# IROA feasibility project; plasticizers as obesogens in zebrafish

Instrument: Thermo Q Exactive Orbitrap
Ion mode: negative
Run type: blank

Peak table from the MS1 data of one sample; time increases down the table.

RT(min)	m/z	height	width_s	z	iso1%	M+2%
13.45	416.895	6.2e3	3	-	-	-
13.46	172.868	6.2e3	15	-	-	-
13.47	829.585	8.2e3	7	-	-	-
13.47	646.859	5.9e3	3	-	-	-
13.49	84.990	8.3e3	9	-	-	-
13.49	311.976	7.6e3	2	-	-	-
13.50	271.228	6.2e3	2	-	-	-
13.51	555.215	5.4e3	2	-	-	-
13.51	298.887	6.5e3	11	-	-	-
13.52	293.179	4.5e4	4	1	15	-
13.52	107.036	5.9e3	1	-	-	-
13.53	92.025	2.3e4	3	-	-	-
13.53	92.928	1.0e4	25	-	-	-
13.53	109.041	8.3e3	2	-	-	-
13.53	376.903	6.8e3	11	-	-	-
13.55	345.133	3.3e4	2	1	22	-
13.55	413.119	5.5e3	3	-	-	-
13.55	552.868	5.7e3	3	-	-	-
13.56	326.187	7.0e3	13	-	-	-
13.56	146.961	5.5e3	8	-	-	-
13.56	122.000	5.3e3	3	-	-	-
13.56	90.999	1.2e4	6	-	-	-
13.56	221.154	8.5e3	2	-	-	-
13.57	224.141	8.3e3	3	-	-	-
13.58	92.025	2.6e4	11	-	-	-
13.58	157.012	5.4e3	6	-	-	-
13.58	829.574	8.8e3	6	-	-	-
13.59	432.865	5.8e3	2	-	-	-
13.60	364.877	7.3e3	3	-	-	-
13.60	830.583	6.2e3	1	-	-	-
13.61	112.998	2.2e4	2	-	-	-
13.61	112.989	2.0e4	2	-	-	-
13.61	168.030	5.8e3	3	-	-	-
13.62	229.009	1.1e4	2	-	-	-
13.62	247.134	6.2e3	2	-	-	-
13.62	578.868	1.0e4	31	-	-	-
13.62	269.213	7.8e3	2	-	-	-
13.63	271.229	7.8e3	3	-	-	-
13.63	792.529	7.6e3	2	-	-	-
13.65	259.037	2.7e4	3	1	17	-
13.66	137.987	5.8e3	3	-	-	-
13.67	444.892	5.7e3	4	-	-	-
13.68	208.098	7.2e3	2	-	-	-
13.68	89.024	1.1e4	6	-	-	-
13.68	630.886	6.4e3	3	-	-	-
13.69	282.098	7.4e3	2	-	-	-
13.69	646.859	6.7e3	9	-	-	-
13.70	256.098	7.7e3	2	-	-	-
13.70	90.999	1.1e4	4	-	-	-
13.70	313.239	7.8e3	3	-	-	-
13.72	269.213	5.8e3	4	-	-	-
13.75	419.303	8.4e3	2	-	-	-
13.75	325.185	3.6e4	5	1	22	-
13.77	198.894	5.9e3	1	-	-	-
13.77	271.229	1.0e4	3	-	-	-
13.77	84.990	8.3e3	33	-	-	-
13.78	222.077	9.6e3	3	-	-	-
13.79	533.183	7.4e3	3	-	-	-
13.79	208.014	5.9e3	1	-	-	-
13.81	484.882	5.6e3	3	-	-	-
13.82	220.853	5.5e3	4	-	-	-
13.82	93.008	1.6e4	106	-	-	-
13.83	337.205	1.8e4	3	-	-	-
13.83	89.024	1.2e4	8	-	-	-
13.83	269.213	6.3e3	3	-	-	-
13.85	188.933	5.3e3	3	-	-	-
13.86	107.036	6.7e3	4	-	-	-
13.86	620.855	5.6e3	2	-	-	-
13.86	90.999	8.9e3	3	-	-	-
13.86	277.180	6.6e3	2	-	-	-
13.87	180.840	5.4e3	1	-	-	-
13.87	419.303	6.6e3	3	-	-	-
13.88	588.895	1.3e4	172	-	-	-
13.88	109.041	8.0e3	2	-	-	-
13.88	92.025	2.7e4	13	-	-	-
13.89	145.051	5.8e3	4	-	-	-
13.90	119.025	5.5e3	1	-	-	-
13.90	423.074	2.6e4	2	1	28	53
13.90	387.098	1.3e4	3	1	36	13
13.90	433.104	1.2e4	3	1	33	35
13.91	166.040	2.4e4	3	1	10	-
13.91	167.037	1.9e4	3	-	-	-
13.91	211.046	1.8e4	3	-	-	-
13.92	297.244	1.2e4	3	-	-	-
13.92	313.239	1.0e4	2	-	-	-
13.93	233.155	1.1e4	3	-	-	-
13.93	110.036	5.7e3	9	-	-	-
13.93	339.199	1.5e4	15	-	-	-
13.94	381.232	1.5e4	2	1	14	-
13.96	271.229	1.0e4	3	-	-	-
13.96	124.052	5.6e3	1	-	-	-
13.97	92.007	3.6e4	10	-	-	-
13.97	329.233	5.4e3	6	-	-	-
13.98	257.132	3.0e4	2	1	14	35
14.00	425.257	7.8e3	2	-	-	-
14.00	307.194	9.5e3	3	-	-	-
14.00	729.178	8.8e3	14	-	-	-
14.01	172.941	5.4e3	1	-	-	-
14.02	291.159	1.4e4	3	-	-	-
14.02	719.151	6.3e3	10	-	-	-
14.03	326.903	7.4e3	4	-	-	-
14.05	269.213	5.8e3	3	-	-	-
14.05	92.025	3.0e4	9	-	-	-
14.05	829.573	1.3e4	6	-	-	-
14.05	297.243	8.2e3	2	-	-	-
14.05	630.886	5.8e3	4	-	-	-
14.06	105.046	6.2e3	2	-	-	-
14.06	568.840	6.7e3	1	-	-	-
14.07	730.178	6.9e3	5	-	-	-
14.07	444.892	7.1e3	7	-	-	-
14.07	207.139	6.4e3	3	-	-	-
14.08	109.041	7.9e3	15	-	-	-
14.09	249.964	6.1e3	3	-	-	-
14.12	89.024	1.2e4	21	-	-	-
14.14	730.178	5.7e3	3	-	-	-
14.14	247.171	1.0e4	3	-	-	-
14.16	361.205	3.3e4	3	1	23	-
14.16	429.194	7.3e3	2	-	-	-
14.16	120.996	2.1e4	3	-	-	-
14.16	92.928	1.1e4	32	-	-	-
14.16	269.213	6.2e3	3	-	-	-
14.17	239.059	2.2e4	25	-	-	-
14.17	364.878	6.3e3	7	-	-	-
14.17	220.853	6.2e3	11	-	-	-
14.19	291.160	7.7e3	4	-	-	-
14.19	101.981	5.6e3	1	-	-	-
14.19	176.843	7.7e3	2	-	-	-
14.20	271.228	2.3e4	3	1	20	-
14.21	552.868	6.6e3	9	-	-	-
14.21	92.007	3.6e4	22	-	-	-
14.21	96.960	1.0e4	13	-	-	-
14.22	231.931	6.5e3	5	-	-	-
14.24	265.127	1.0e4	2	-	-	-
14.25	92.025	2.9e4	15	-	-	-
14.26	339.199	1.0e4	7	-	-	-
14.27	178.842	7.2e3	11	-	-	-
14.27	367.247	5.4e3	3	-	-	-
14.29	351.221	8.1e3	3	-	-	-
14.30	91.030	1.1e4	35	-	-	-
14.31	84.990	8.1e3	21	-	-	-
14.32	222.850	5.8e3	1	-	-	-
14.33	269.213	8.1e3	3	-	-	-
14.35	91.030	1.1e4	6	-	-	-
14.35	299.260	3.4e4	3	1	21	-
14.36	512.879	5.7e3	1	-	-	-
14.36	105.046	5.8e3	2	-	-	-
14.37	484.881	5.4e3	9	-	-	-
14.37	82.971	9.8e3	27	-	-	-
14.37	291.160	9.7e3	4	-	-	-
14.37	395.247	6.0e3	2	-	-	-
14.37	231.931	5.7e3	5	-	-	-
14.38	220.853	6.5e3	2	-	-	-
14.38	317.951	6.2e3	3	-	-	-
14.39	124.052	5.9e3	2	-	-	-
14.39	132.057	5.6e3	2	-	-	-
14.41	96.960	9.3e3	8	-	-	-
14.43	249.964	5.6e3	2	-	-	-
14.44	91.030	9.6e3	3	-	-	-
14.44	794.532	5.4e3	3	-	-	-
14.45	435.235	5.8e3	3	-	-	-
14.45	367.247	1.4e4	3	-	-	-
14.46	87.008	1.0e4	55	-	-	-
14.47	140.986	3.3e4	520	-	-	-
14.47	130.957	5.5e3	2	-	-	-
14.48	92.025	2.9e4	7	1	6	-
14.48	91.030	1.3e4	6	-	-	-
14.48	321.209	9.6e3	3	-	-	-
14.49	124.052	9.1e3	1	-	-	-
14.49	122.036	6.1e3	2	-	-	-
14.49	145.051	8.4e3	4	-	-	-
14.50	90.998	7.9e3	2	-	-	-
14.51	92.007	3.3e4	17	-	-	-
14.51	286.944	1.7e4	3	-	-	-
14.51	288.941	1.5e4	2	-	-	-
14.51	89.024	1.1e4	27	-	-	-
14.53	305.176	6.4e3	4	-	-	-
14.53	269.212	7.9e3	2	-	-	-
14.54	265.951	5.3e3	3	-	-	-
14.54	132.057	6.2e3	2	-	-	-
14.54	133.052	6.0e3	3	-	-	-
14.55	136.910	6.9e3	25	-	-	-
14.55	123.057	6.8e3	1	-	-	-
14.56	249.186	1.2e4	2	-	-	-
14.56	500.854	6.7e3	8	-	-	-
14.56	896.558	5.4e3	3	-	-	-
14.58	92.928	1.0e4	14	-	-	-
14.59	367.248	1.3e4	2	-	-	-
14.60	96.960	1.0e4	20	-	-	-
14.61	277.145	2.0e4	3	-	-	-
14.61	295.228	1.3e4	3	1	16	-
14.61	218.987	6.0e3	5	-	-	-
14.61	92.025	3.5e4	5	-	-	-
14.61	136.051	1.3e4	2	-	-	-
14.61	122.036	1.1e4	3	-	-	-
14.61	124.052	7.7e3	8	-	-	-
14.61	163.063	6.5e3	3	-	-	-
14.62	432.864	5.9e3	3	-	-	-
14.62	894.411	5.9e3	4	-	-	-
14.63	326.903	5.9e3	7	-	-	-
14.63	535.179	9.9e3	21	-	-	-
